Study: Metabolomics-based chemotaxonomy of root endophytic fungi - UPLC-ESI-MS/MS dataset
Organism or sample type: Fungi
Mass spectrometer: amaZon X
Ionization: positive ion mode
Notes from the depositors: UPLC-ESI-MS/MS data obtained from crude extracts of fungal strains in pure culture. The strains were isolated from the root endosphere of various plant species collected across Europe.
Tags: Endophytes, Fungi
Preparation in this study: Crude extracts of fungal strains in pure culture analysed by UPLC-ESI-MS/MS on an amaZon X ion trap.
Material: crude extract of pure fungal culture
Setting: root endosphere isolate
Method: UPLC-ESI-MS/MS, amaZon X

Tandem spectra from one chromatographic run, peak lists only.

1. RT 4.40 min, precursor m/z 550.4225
+++ over 33%: 533.227. ++ 8 to 33%: 491.222, 534.206. + up to 8%: 445.194, 463.222, 464.188, 475.238.

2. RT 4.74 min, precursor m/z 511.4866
+++ over 33%: 425.176, 453.169. ++ 8 to 33%: 251.078, 269.112, 283.059, 353.118, 367.105, 423.217, 426.164, 437.221, 438.190, 439.230, 441.193, 454.185, 455.226, 467.255, 481.204, 493.163. + up to 8%: 351.100, 379.135, 407.216, 456.186.

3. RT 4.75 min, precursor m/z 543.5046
+++ over 33%: 283.102, 457.219, 469.207, 485.187. ++ 8 to 33%: 181.076, 269.092, 284.174, 297.085, 341.099, 353.140, 383.168, 411.199, 458.182, 470.201, 513.192. + up to 8%: 213.052, 225.097, 299.091, 395.195, 399.164, 471.212, 486.121.

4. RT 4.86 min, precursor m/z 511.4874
+++ over 33%: 283.114, 425.187, 437.209, 453.173, 455.175. ++ 8 to 33%: 181.050, 251.152, 309.097, 321.077, 379.132, 423.162, 426.133, 439.158, 454.166, 456.163, 467.188, 481.229. + up to 8%: 209.063, 297.071, 322.152, 367.116, 395.139.

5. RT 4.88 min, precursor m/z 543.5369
+++ over 33%: 283.097, 457.217, 469.216, 485.225. ++ 8 to 33%: 267.029, 269.130, 284.154, 297.071, 341.136, 353.051, 458.235, 470.154, 471.086, 486.084, 487.216, 513.241, 527.139. + up to 8%: 212.967, 255.090, 331.864, 343.133, 395.864.

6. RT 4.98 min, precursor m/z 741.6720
+++ over 33%: 481.227, 495.179, 509.239, 513.218, 655.276, 667.248, 683.255, 685.264, 723.269. ++ 8 to 33%: 411.211, 423.095, 425.229, 439.207, 453.156, 482.225, 496.172, 527.143, 656.260, 669.236, 684.243, 697.222, 724.240.

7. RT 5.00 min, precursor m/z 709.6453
+++ over 33%: 463.183, 481.183, 495.177, 623.224, 635.223, 651.190, 653.249. ++ 8 to 33%: 395.132, 409.170, 423.171, 425.120, 439.135, 449.176, 451.185, 465.145, 467.160, 479.239, 482.194, 497.229, 652.219, 665.240, 691.154.

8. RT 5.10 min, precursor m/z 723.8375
+++ over 33%: 463.222, 495.177, 509.119, 637.243, 665.237, 666.244, 667.233, 704.385, 705.306. ++ 8 to 33%: 421.179, 423.178, 439.183, 451.184, 477.165, 479.192, 481.163, 496.216, 609.119, 638.260, 639.275, 649.218, 668.259.

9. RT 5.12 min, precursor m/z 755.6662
+++ over 33%: 481.207, 495.258, 509.173, 669.255, 681.255, 697.266, 698.284, 699.279. ++ 8 to 33%: 425.134, 437.182, 439.190, 441.220, 451.195, 453.211, 496.272, 513.205, 527.253, 553.230, 667.262, 670.259, 682.293, 737.275.

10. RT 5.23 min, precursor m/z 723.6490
+++ over 33%: 463.160, 477.155, 495.218, 509.234, 637.231, 649.295, 665.285, 666.254, 667.282, 705.305. ++ 8 to 33%: 421.201, 423.233, 439.117, 465.297, 481.202, 496.166, 635.240, 651.301, 653.297, 668.288, 704.402, 706.337.

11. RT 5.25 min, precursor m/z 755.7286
+++ over 33%: 453.189, 495.207, 509.148, 669.266, 681.312, 697.323, 698.277. ++ 8 to 33%: 397.123, 425.186, 455.216, 471.167, 481.220, 496.209, 510.178, 511.234, 513.249, 527.268, 670.311, 683.259, 699.280, 737.346, 738.291.

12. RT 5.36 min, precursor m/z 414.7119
+++ over 33%: 300.085, 329.266, 341.090, 357.142, 396.247. ++ 8 to 33%: 177.037, 183.078, 213.037, 253.172, 255.051, 283.011, 283.204, 302.057, 355.037, 358.130, 380.026, 382.975, 395.172, 397.082, 397.298, 398.139, 404.710.

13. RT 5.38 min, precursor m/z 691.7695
+++ over 33%: 463.177, 633.211, 635.228, 647.253. ++ 8 to 33%: 391.139, 421.133, 447.115, 464.167, 477.158, 479.157, 481.215, 495.235, 577.228, 589.165, 605.297, 617.233, 619.197, 621.124, 636.243, 637.183, 673.208, 674.237.

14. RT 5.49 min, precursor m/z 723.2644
+++ over 33%: 414.338, 576.339. ++ 8 to 33%: 398.306, 415.315, 577.339, 578.328, 665.263, 721.408. + up to 8%: 381.397, 396.229, 397.331, 463.260, 495.186, 637.211, 649.302, 653.221, 666.283, 667.240, 679.243, 704.460, 705.365, 720.421.

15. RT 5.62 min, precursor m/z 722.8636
+++ over 33%: 378.299, 576.336, 578.326, 704.386, 705.365. ++ 8 to 33%: 379.280, 380.320, 394.282, 396.325, 397.224, 398.379, 414.319, 416.360, 556.301, 577.321, 579.357, 706.372. + up to 8%: 381.279, 399.318, 649.276, 665.227, 720.338.

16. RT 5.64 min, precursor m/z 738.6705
+++ over 33%: 430.282, 592.331, 720.391, 721.371. ++ 8 to 33%: 380.339, 396.289, 431.310, 593.310, 692.449, 722.315. + up to 8%: 253.249, 378.421, 397.359, 412.285, 413.306, 414.315, 558.348, 645.136, 651.277, 693.415, 706.281, 707.353.

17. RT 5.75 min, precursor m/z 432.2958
+++ over 33%: 251.166, 253.088, 412.238, 413.284, 414.227, 415.249, 430.154, 430.346. ++ 8 to 33%: 165.052, 168.978, 197.035, 201.988, 209.118, 211.112, 223.112, 252.178, 268.992, 376.116, 384.170, 388.294, 412.448, 413.055.

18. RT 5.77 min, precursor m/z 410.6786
+++ over 33%: 180.087, 356.123, 374.164, 392.135. ++ 8 to 33%: 152.119, 177.145, 181.058, 300.090, 338.143, 357.164, 375.209, 393.177. + up to 8%: 139.067, 151.009, 260.082, 274.074, 278.116, 306.096, 312.095, 317.993, 339.064, 358.132.

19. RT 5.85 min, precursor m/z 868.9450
+++ over 33%: 398.307, 706.429, 707.439, 722.422, 723.380. ++ 8 to 33%: 399.321, 708.419. + up to 8%: 367.271, 380.363, 400.359, 511.305, 560.320, 561.324, 689.397, 707.767, 722.746, 724.312, 724.489, 866.359.

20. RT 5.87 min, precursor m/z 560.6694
+++ over 33%: 398.325. ++ 8 to 33%: 380.344, 399.299. + up to 8%: 366.228.

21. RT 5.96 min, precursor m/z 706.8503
+++ over 33%: 560.333. ++ 8 to 33%: 398.306, 561.337. + up to 8%: 380.289, 399.272, 399.418, 562.418.

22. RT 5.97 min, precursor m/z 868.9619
+++ over 33%: 706.432, 707.444, 722.422, 723.409. ++ 8 to 33%: 398.358, 724.369. + up to 8%: 380.307, 399.341, 560.454, 561.371, 708.415, 722.758.

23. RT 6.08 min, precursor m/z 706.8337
+++ over 33%: 398.325, 560.361. ++ 8 to 33%: 399.313, 561.356. + up to 8%: 380.377, 562.362.

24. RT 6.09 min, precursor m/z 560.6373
+++ over 33%: 398.312. ++ 8 to 33%: 380.352, 399.280. + up to 8%: 352.272, 366.273, 367.286, 381.325, 384.330, 400.263.

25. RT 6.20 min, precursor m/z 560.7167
+++ over 33%: 398.331. ++ 8 to 33%: 380.289, 399.329. + up to 8%: 366.286, 381.260, 412.384, 441.241, 499.241, 515.013, 544.068.

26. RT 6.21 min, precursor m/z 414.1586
+++ over 33%: 396.275, 397.256. ++ 8 to 33%: 202.027, 370.149, 382.284, 394.214, 412.235. + up to 8%: 126.095, 178.138, 209.121, 214.084, 223.082, 235.118, 251.164, 256.999, 278.968, 300.051, 306.266, 329.092, 341.001, 358.201, 398.303.

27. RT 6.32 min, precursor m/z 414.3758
+++ over 33%: 396.314, 412.287. ++ 8 to 33%: 202.056, 356.082, 358.130, 397.259. + up to 8%: 119.081, 157.087, 173.111, 182.022, 211.063, 241.233, 251.124, 253.172, 269.185, 279.034, 357.110, 366.147, 382.260, 394.293, 395.246, 404.678.

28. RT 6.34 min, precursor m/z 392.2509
+++ over 33%: 374.152. ++ 8 to 33%: 180.077, 338.135, 356.144, 375.134. + up to 8%: 177.068, 181.078, 339.103, 357.158.

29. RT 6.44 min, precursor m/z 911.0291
+++ over 33%: 748.432, 749.457, 764.462, 765.461, 850.484. ++ 8 to 33%: 398.337, 750.437, 766.377, 851.468. + up to 8%: 380.232, 399.345, 602.360, 603.361, 688.499, 704.383, 851.569, 852.491.

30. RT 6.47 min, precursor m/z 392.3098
+++ over 33%: 180.061, 356.138, 374.127. ++ 8 to 33%: 338.086, 357.175, 375.160. + up to 8%: 152.075, 178.072, 181.000, 260.091, 268.145, 306.884, 339.154, 346.074, 355.213, 373.201.

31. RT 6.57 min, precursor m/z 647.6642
+++ over 33%: 603.254, 629.273. ++ 8 to 33%: 500.272, 557.274, 585.268, 586.348, 601.337, 604.260, 611.310, 619.296, 630.299. + up to 8%: 387.210, 501.274, 558.359, 575.264, 576.193, 583.323, 602.370, 605.298, 612.315, 620.289, 631.245.

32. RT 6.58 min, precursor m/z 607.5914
+++ over 33%: 589.275, 590.286. ++ 8 to 33%: 476.236. + up to 8%: 179.908, 180.151, 322.007, 393.278, 394.274, 477.151, 563.290, 589.921, 591.242, 598.678.

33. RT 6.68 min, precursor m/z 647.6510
+++ over 33%: 603.317, 629.306. ++ 8 to 33%: 557.356, 558.293, 575.369, 585.322, 601.338, 604.318, 611.324, 619.287, 630.293. + up to 8%: 472.302, 500.308, 506.349, 576.289, 583.322, 586.293, 602.379, 605.328, 612.307, 620.263, 631.276.

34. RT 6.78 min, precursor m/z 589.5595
+++ over 33%: 322.162, 393.176. ++ 8 to 33%: 181.117, 209.082, 268.094, 294.174, 323.117, 381.189, 394.219. + up to 8%: 210.063, 269.020, 293.022, 293.696, 321.358, 324.179, 353.046, 365.192, 380.779, 382.212, 395.286, 476.270, 571.255.

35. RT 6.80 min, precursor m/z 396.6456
+++ over 33%: 150.110, 152.130, 157.091, 164.167, 166.177, 171.118, 253.137, 327.245, 380.268, 382.213. ++ 8 to 33%: 129.084, 142.055, 143.055, 145.051, 159.125, 183.060, 197.141, 204.113, 213.097, 374.175, 375.157, 383.293.

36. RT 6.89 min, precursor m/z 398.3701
+++ over 33%: 128.116, 133.103, 147.162, 157.045, 169.101, 171.013, 213.260, 253.113, 327.235, 368.119, 369.128, 382.246, 396.382. ++ 8 to 33%: 115.053, 142.037, 150.022, 154.912, 158.084, 185.022, 211.042, 381.301, 383.292.

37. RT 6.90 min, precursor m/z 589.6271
+++ over 33%: 322.163, 393.182. ++ 8 to 33%: 181.124, 209.088, 268.124, 294.082, 323.159, 381.200, 394.142, 483.251. + up to 8%: 269.229, 293.350, 295.005, 321.304, 370.272, 377.210, 380.895, 465.225, 476.237, 484.177, 571.302, 572.296.

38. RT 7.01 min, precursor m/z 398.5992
+++ over 33%: 157.108, 253.159, 327.294, 368.160, 382.319, 383.250, 396.331. ++ 8 to 33%: 131.088, 133.039, 142.096, 143.097, 145.056, 147.055, 159.059, 169.101, 175.046, 183.020, 211.148, 328.219, 369.080, 381.159, 384.285.

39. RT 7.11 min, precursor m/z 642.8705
+++ over 33%: 396.335, 556.415, 568.401, 569.371, 584.384. ++ 8 to 33%: 380.346, 381.318, 397.324, 510.391, 557.409, 571.369, 585.380, 612.399. + up to 8%: 398.339, 511.417, 552.412, 558.462, 559.405, 570.382, 586.383, 587.431, 613.411.

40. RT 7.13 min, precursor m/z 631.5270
+++ over 33%: 585.300, 603.351, 613.273. ++ 8 to 33%: 490.294, 491.326, 500.307, 518.227, 586.302, 587.321, 604.310, 614.273. + up to 8%: 377.225, 387.222, 415.173, 419.262, 432.263, 433.195, 477.238, 501.327, 532.237, 546.335, 605.332.

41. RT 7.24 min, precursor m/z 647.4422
+++ over 33%: 557.321, 603.266, 604.251, 629.291. ++ 8 to 33%: 396.344, 558.330, 559.446, 585.302, 587.357, 601.281, 611.279, 619.342, 630.289, 631.314. + up to 8%: 397.314, 462.308, 500.203, 560.449, 571.442, 583.245, 586.256, 645.424.

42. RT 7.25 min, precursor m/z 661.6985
+++ over 33%: 601.322, 617.288. ++ 8 to 33%: 557.301, 585.269, 602.313, 611.328, 618.285, 643.320. + up to 8%: 405.201, 449.300, 472.335, 500.300, 558.390, 586.299, 589.285, 599.275, 619.306, 629.253, 630.229, 633.307, 644.351, 645.326.

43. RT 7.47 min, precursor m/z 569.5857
+++ over 33%: 509.289, 510.249. ++ 8 to 33%: 353.183. + up to 8%: 354.189, 511.278.

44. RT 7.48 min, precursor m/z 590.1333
+++ over 33%: 273.132, 360.156. ++ 8 to 33%: 322.155, 342.190, 361.191, 378.196, 393.221, 554.222, 570.227, 572.324, 573.047. + up to 8%: 224.083, 274.134, 332.341, 343.141, 483.254, 506.229, 536.210, 571.062, 571.255, 571.946, 573.325.

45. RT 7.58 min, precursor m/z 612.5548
+++ over 33%: 364.100, 382.185, 568.279, 582.212, 594.236, 595.268. ++ 8 to 33%: 237.145, 253.057, 328.112, 334.055, 340.044, 346.064, 383.153, 554.186, 569.225, 576.216, 577.248, 583.307. + up to 8%: 310.075, 532.238, 558.222, 596.194.

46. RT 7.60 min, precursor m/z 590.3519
+++ over 33%: 273.157, 342.152, 360.188, 554.257. ++ 8 to 33%: 274.310, 314.177, 361.194, 378.197, 393.204, 506.272, 536.308, 555.222, 571.165, 572.256. + up to 8%: 175.098, 315.166, 328.218, 343.137, 394.206, 518.199, 554.929, 573.210.

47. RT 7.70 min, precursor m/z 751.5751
+++ over 33%: 340.166, 358.146. ++ 8 to 33%: 341.142, 359.176, 376.144, 376.788, 377.138. + up to 8%: 251.159, 253.149, 285.190, 292.159, 310.158, 311.254, 314.225, 330.216, 377.945, 378.661, 715.271, 716.279, 733.213.

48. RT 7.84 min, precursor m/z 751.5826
+++ over 33%: 340.180, 358.154. ++ 8 to 33%: 292.172, 330.218, 341.173, 359.118, 376.149, 715.178. + up to 8%: 211.161, 251.170, 281.116, 293.100, 310.149, 311.172, 314.182, 322.214, 357.660, 377.106, 377.441, 716.230, 733.291.

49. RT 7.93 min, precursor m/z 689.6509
+++ over 33%: 645.358, 646.341. ++ 8 to 33%: 585.319, 613.361, 629.369, 630.370, 639.368. + up to 8%: 500.335, 528.249, 586.330, 614.318, 647.296, 657.299, 661.394, 671.374, 672.388.

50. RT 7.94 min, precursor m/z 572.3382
+++ over 33%: 536.210, 554.263. ++ 8 to 33%: 288.123, 306.106, 324.103, 342.203, 360.195, 498.208, 537.181, 555.230. + up to 8%: 175.094, 224.140, 232.009, 250.076, 273.117, 343.208, 480.046, 499.140, 518.251, 526.224, 535.210, 536.906.

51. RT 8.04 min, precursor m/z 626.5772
+++ over 33%: 267.106, 382.153, 582.261, 608.270. ++ 8 to 33%: 378.115, 383.174, 583.266, 594.154, 596.276, 609.141. + up to 8%: 211.105, 223.032, 268.123, 348.053, 354.062, 360.143, 384.181, 396.178, 539.277, 590.267, 597.372, 609.350.

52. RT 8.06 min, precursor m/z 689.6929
+++ over 33%: 645.353. ++ 8 to 33%: 585.315, 587.211, 599.115, 613.323, 629.330, 630.330, 646.334, 647.303, 657.326, 658.340, 671.308, 687.323. + up to 8%: 586.307, 588.218, 600.160, 614.423, 639.348, 643.122, 654.315, 661.361, 672.237.

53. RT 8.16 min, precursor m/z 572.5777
+++ over 33%: 554.240, 555.228. ++ 8 to 33%: 288.093, 306.077, 324.110. + up to 8%: 194.017, 203.132, 208.105, 220.101, 224.053, 228.127, 248.087, 250.095, 265.088, 307.086, 325.057, 342.177, 360.135, 398.146, 510.252, 536.246, 556.262.

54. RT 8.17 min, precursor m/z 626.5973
+++ over 33%: 251.127, 324.069, 354.108. ++ 8 to 33%: 252.047, 267.095, 325.117, 336.076, 355.057, 382.121, 552.230, 582.392, 596.281, 608.138. + up to 8%: 250.109, 295.048, 460.140, 495.237, 539.116, 553.229, 568.268, 594.223, 610.162.

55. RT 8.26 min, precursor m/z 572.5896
+++ over 33%: 554.253, 555.254. ++ 8 to 33%: 288.063, 306.084, 324.092, 536.236, 556.242. + up to 8%: 203.218, 212.078, 224.082, 232.072, 244.043, 250.048, 262.047, 270.025, 281.990, 289.028, 307.099, 325.078, 518.201, 537.307.

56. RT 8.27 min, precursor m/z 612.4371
+++ over 33%: 594.217, 595.245. ++ 8 to 33%: 551.272, 554.203, 555.177, 596.167. + up to 8%: 288.979, 334.116, 346.123, 347.116, 364.047, 365.155, 550.255, 552.280, 556.211, 568.238, 576.265, 577.174, 582.254.

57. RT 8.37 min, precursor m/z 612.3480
+++ over 33%: 554.215, 594.231, 595.208. ++ 8 to 33%: 346.100, 364.088, 556.258, 576.227, 582.213, 592.133, 592.990, 596.262. + up to 8%: 307.978, 324.037, 334.055, 366.088, 367.166, 524.156, 551.300, 553.227, 555.153, 565.308, 577.292.

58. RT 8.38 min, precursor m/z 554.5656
+++ over 33%: 306.075, 536.217. ++ 8 to 33%: 203.187, 241.084, 270.087, 288.067, 314.174, 324.085, 342.162, 492.232, 510.239, 511.291, 537.215, 538.365. + up to 8%: 175.090, 213.153, 262.059, 271.065, 273.191, 307.144, 500.180, 518.246.

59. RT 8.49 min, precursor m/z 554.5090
+++ over 33%: 324.171, 536.222. ++ 8 to 33%: 190.051, 232.059, 270.096, 288.073, 306.106, 342.161, 430.226, 431.200, 433.247, 434.205, 510.293, 518.201, 537.048, 537.268. + up to 8%: 175.144, 298.133, 325.151, 422.282, 432.188, 519.192.

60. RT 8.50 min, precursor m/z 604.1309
+++ over 33%: 273.125, 314.186, 342.172, 360.144. ++ 8 to 33%: 255.129, 315.184, 343.153, 361.195, 378.222, 379.129, 568.219, 572.201, 573.213, 585.937, 586.309, 587.181. + up to 8%: 227.093, 274.166, 374.223, 427.308, 485.207, 554.189.

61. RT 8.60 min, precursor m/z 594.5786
+++ over 33%: 328.060, 346.055, 558.219, 576.233, 577.240. ++ 8 to 33%: 258.040, 272.036, 284.055, 288.025, 302.073, 310.067, 322.020, 329.094, 347.031, 536.186, 537.271, 538.273, 550.249, 559.197, 560.217. + up to 8%: 260.039, 304.095.

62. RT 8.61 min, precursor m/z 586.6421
+++ over 33%: 306.077, 536.233, 554.182, 568.251. ++ 8 to 33%: 203.122, 232.068, 270.051, 288.086, 302.073, 324.107, 338.155, 342.160, 360.142, 500.190, 537.249, 550.224, 555.245, 569.229. + up to 8%: 244.069, 320.122, 372.169, 532.200.

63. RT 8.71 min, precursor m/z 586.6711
+++ over 33%: 314.171, 356.169, 526.256, 554.188, 568.304. ++ 8 to 33%: 175.171, 315.122, 324.153, 342.168, 357.199, 374.204, 384.190, 412.162, 458.252, 462.119, 476.280, 527.260, 536.258, 537.220, 550.216, 555.209, 569.202.
